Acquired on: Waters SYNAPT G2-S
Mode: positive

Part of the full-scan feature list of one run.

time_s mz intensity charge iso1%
24 246.8617 6.0e3 - -
24 141.9584 5.6e3 - -
24 90.9030 4.1e3 - -
24 229.0403 4.0e3 - -
24 111.9682 3.4e3 - -
24 419.0468 3.1e3 - -
24 339.0915 2.7e3 - -
24 421.2493 2.6e3 - -
24 186.8997 2.6e3 - -
24 365.2757 2.5e3 - -
24 212.1180 2.5e3 - -
24 156.8896 2.5e3 - -
24 393.2176 2.4e3 - -
24 208.9119 2.4e3 - -
24 335.7444 2.4e3 - -
24 124.9643 2.0e3 - -
24 276.9310 1.9e3 - -
24 155.9739 1.9e3 - -
24 381.2493 1.9e3 - -
24 358.6423 1.9e3 - -
24 139.9238 1.8e3 - -
24 358.3663 1.8e3 - -
24 220.8613 1.8e3 - -
24 81.9372 1.7e3 - -
24 441.1229 1.7e3 - -
24 335.8313 1.6e3 - -
24 436.1588 1.6e3 - -
24 391.2109 1.6e3 - -
24 271.0632 1.5e3 - -
24 366.2811 1.4e3 - -
24 165.9909 1.4e3 - -
24 268.2626 1.3e3 - -
24 393.0873 1.3e3 - -
25 335.0950 1.4e6 1 19
25 357.0768 3.6e5 1 21
25 245.0486 3.1e5 1 13
25 175.0322 4.5e4 1 12
25 72.9367 1.8e4 - -
25 380.2231 1.7e4 1 25
25 131.9297 1.7e4 1 7
25 91.0540 1.6e4 1 10
25 97.9685 1.5e4 - -
25 339.1968 1.3e4 1 25
25 352.1923 1.2e4 1 23
25 691.1638 1.1e4 1 44
25 207.0583 9.8e3 1 15
25 311.1656 9.3e3 1 26
25 659.2841 8.2e3 1 38
25 348.2737 7.1e3 1 39
25 131.0602 6.8e3 - -
25 370.2680 6.1e3 - -
25 191.9405 5.6e3 - -
25 137.9874 5.4e3 - -
25 139.9878 5.3e3 - -
25 147.0551 5.1e3 - -
25 417.1376 4.9e3 - -
25 342.2372 4.8e3 - -
25 174.0243 3.8e3 - -
25 130.9582 3.7e3 - -
25 367.0846 3.7e3 - -
25 415.2711 3.6e3 - -
25 337.1813 3.5e3 - -
25 437.1932 3.5e3 - -
25 100.9567 3.4e3 - -
25 167.9937 3.2e3 - -
25 361.1109 3.1e3 - -
25 418.1372 2.9e3 - -
25 422.1421 2.7e3 - -
25 435.0185 2.7e3 - -
25 389.2997 2.6e3 - -
25 402.3564 2.6e3 - -
25 421.1317 2.6e3 - -
25 141.9831 2.4e3 - -
25 236.8330 2.3e3 - -
25 469.1547 2.2e3 - -
25 203.0270 2.2e3 - -
25 366.6281 2.2e3 - -
25 119.0602 2.1e3 - -
25 534.4081 2.1e3 - -
25 430.3871 2.0e3 - -
25 397.0162 2.0e3 - -
25 313.1785 2.0e3 - -
25 313.1104 2.0e3 - -
25 449.1517 2.0e3 - -
25 132.9554 1.9e3 - -
25 403.0691 1.8e3 - -
25 172.8617 1.7e3 - -
25 216.9092 1.6e3 - -
25 218.1648 1.6e3 - -
25 421.2239 1.6e3 - -
25 218.8666 1.5e3 - -
25 134.9537 1.5e3 - -
25 308.2491 1.3e3 - -
25 327.2198 1.3e3 - -
25 188.6481 1.2e3 - -
25 329.2412 1.2e3 - -
25 388.2787 1.2e3 - -
25 188.0006 1.1e3 - -
25 129.9344 1.1e3 - -
26 637.3026 2.5e4 1 36
26 323.2246 2.3e4 1 20
26 338.3406 1.8e4 1 27
26 295.1939 1.7e4 1 18
26 299.2937 1.4e4 1 25
26 569.3859 1.3e4 1 45
26 271.2626 9.0e3 1 25
26 320.2423 5.2e3 - -
26 265.0788 4.4e3 - -
26 361.1342 3.7e3 - -
26 240.2319 3.4e3 - -
26 402.1706 3.4e3 - -
26 581.2411 3.2e3 - -
26 307.2475 3.2e3 - -
26 371.2672 3.0e3 - -
26 279.2160 2.8e3 - -
26 127.9792 2.7e3 - -
26 387.2402 2.5e3 - -
26 399.2927 2.5e3 - -
26 326.3771 2.4e3 - -
26 293.0739 2.4e3 - -
26 463.1696 2.4e3 - -
26 321.2422 2.3e3 - -
26 338.1286 2.3e3 - -
26 321.3144 2.2e3 - -
26 163.9904 2.0e3 - -
26 616.3400 2.0e3 - -
26 351.2023 1.9e3 - -
26 309.1492 1.9e3 - -
26 361.2686 1.9e3 - -
26 142.0522 1.8e3 - -
26 621.3012 1.8e3 - -
26 193.9299 1.8e3 - -
26 377.1072 1.7e3 - -
26 368.2361 1.7e3 - -
26 214.1331 1.6e3 - -
26 433.1318 1.6e3 - -
26 230.9258 1.5e3 - -
26 341.1028 1.5e3 - -
26 240.8836 1.5e3 - -
26 215.9146 1.5e3 - -
26 186.9190 1.5e3 - -
26 141.9209 1.4e3 - -
26 351.0896 1.4e3 - -
26 428.3713 1.4e3 - -
26 335.3054 1.3e3 - -
26 138.9721 1.3e3 - -
26 93.9740 1.3e3 - -
26 407.1740 1.2e3 - -
26 483.3657 1.1e3 - -
27 553.3860 2.9e5 1 31
27 401.1655 7.0e3 - -
27 1019.5216 2.9e3 1 47
27 631.3315 2.8e3 1 62
27 368.4245 2.6e3 - -
27 396.2674 2.4e3 - -
27 806.5030 2.3e3 - -
27 403.1761 2.2e3 - -
27 360.3222 2.0e3 - -
27 408.1274 1.9e3 - -
27 273.1871 1.9e3 - -
27 607.3053 1.8e3 - -
27 411.2412 1.3e3 - -
27 387.1840 1.2e3 - -
27 204.8830 1.1e3 - -
28 531.4055 1.1e5 1 34
28 569.3629 8.0e4 1 33
28 585.3567 1.1e4 1 36
28 401.1430 7.1e3 - -
28 822.4788 4.8e3 1 51
28 615.3604 3.0e3 1 63
28 345.2078 2.8e3 - -
28 547.3994 2.7e3 - -
28 551.3694 2.3e3 - -
28 379.7020 2.1e3 - -
28 601.3663 2.0e3 - -
28 371.1637 1.8e3 - -
28 154.9748 1.6e3 - -
28 417.1606 1.5e3 - -
28 397.3804 1.4e3 - -
28 871.4804 1.3e3 - -
28 390.1934 1.3e3 - -
28 442.1684 1.3e3 - -
28 233.0717 1.0e3 - -
29 550.3757 2.1e3 - -
29 152.9795 1.7e3 - -
29 453.1735 1.7e3 - -
29 397.2261 1.3e3 - -
29 610.5742 9.1e2 - -
31 542.3760 3.3e3 2 69
31 495.2656 1.6e3 - -
31 457.1921 1.2e3 - -
31 535.3346 1.0e3 - -
32 615.3357 4.9e3 - -
32 605.3074 4.3e3 - -
32 196.0013 2.7e3 - -
32 557.3738 2.3e3 - -
32 708.5082 2.2e3 1 44
32 537.8934 1.7e3 - -
32 538.3395 1.3e3 - -
32 214.9523 9.6e2 - -
33 663.4508 3.9e4 1 48
33 685.4327 1.8e4 1 46
33 701.4065 1.3e4 1 49
33 607.3886 8.4e3 1 56
33 371.7153 3.4e3 2 69
33 331.2086 2.6e3 - -
33 402.1458 2.1e3 - -
33 587.3468 1.4e3 - -
33 601.3750 1.4e3 - -
33 609.4036 1.3e3 - -
33 524.3798 9.7e2 - -
34 363.7268 2.2e3 - -
34 577.3317 1.4e3 - -
34 665.3983 1.3e3 - -
34 230.1438 1.2e3 - -
35 364.2289 2.0e3 - -
35 538.4357 1.8e3 - -
35 384.2401 1.6e3 2 65
35 365.1441 1.5e3 - -
35 293.1771 1.4e3 - -
35 537.8135 1.3e3 - -
35 277.6840 1.2e3 - -
35 561.4709 1.1e3 - -
35 242.0329 1.0e3 - -
35 537.9797 9.9e2 - -
35 281.0995 9.4e2 - -
36 526.3950 4.1e3 2 78
36 534.8864 4.1e3 2 76
36 348.2283 1.2e3 - -
36 575.3895 1.1e3 - -
36 439.1985 1.0e3 - -
36 537.5744 9.1e2 - -
36 537.9937 8.8e2 - -
36 666.4608 8.6e2 - -
36 385.2415 8.5e2 - -
36 297.2393 7.7e2 - -
36 60.9860 7.0e2 - -
37 518.4132 4.0e3 - -
37 537.4283 2.8e3 - -
37 523.3762 2.0e3 - -
37 412.2175 1.6e3 - -
37 391.1883 1.2e3 - -
37 591.3339 1.2e3 - -
38 537.3609 5.5e3 - -
38 370.1951 3.8e3 - -
38 616.3387 2.3e3 - -
38 538.4474 1.7e3 - -
38 538.5277 1.2e3 - -
38 527.8962 1.1e3 - -
38 93.9742 9.9e2 - -
38 537.5414 9.3e2 - -
38 537.8487 9.2e2 - -
38 586.3868 8.1e2 - -
38 283.2635 7.9e2 - -
40 542.3686 1.8e3 - -
40 538.5830 1.3e3 - -
40 537.8039 1.2e3 - -
40 590.3400 1.1e3 - -
40 355.2205 9.5e2 - -
40 578.3873 9.1e2 - -
40 138.0401 7.6e2 - -
41 534.3845 4.8e3 - -
41 573.3580 2.7e3 1 41
41 538.0986 1.4e3 - -
41 538.4845 1.4e3 - -
41 538.3255 1.1e3 - -
41 546.4533 1.0e3 - -
41 537.7123 9.9e2 - -
41 425.3228 9.8e2 - -
41 109.1015 9.7e2 - -
41 218.9363 9.4e2 - -
42 579.3809 1.0e3 - -
42 239.1124 9.6e2 - -
42 217.9882 9.2e2 - -
43 538.3555 2.3e3 - -
43 542.8720 1.1e3 - -
43 605.3809 1.0e3 - -
43 198.9887 9.6e2 - -
43 761.5676 7.5e2 - -
43 538.3374 6.8e2 - -
44 341.1933 9.1e2 - -
44 140.9156 8.5e2 - -
46 307.0267 9.2e2 - -
47 182.9961 1.0e3 - -
47 383.2402 1.0e3 - -
47 538.0380 8.4e2 - -
47 183.1931 7.7e2 - -
47 329.2439 6.5e2 - -
48 218.1077 9.1e2 - -
48 538.0744 8.4e2 - -
48 538.5965 7.2e2 - -
48 422.1418 6.0e2 - -
50 557.3734 1.4e3 - -
50 538.4794 1.2e3 - -
50 458.2929 9.6e2 - -
51 399.2500 7.5e2 - -
51 190.9092 6.7e2 - -
52 610.1838 8.3e2 - -
52 559.2717 8.3e2 - -
53 535.3340 1.1e3 - -
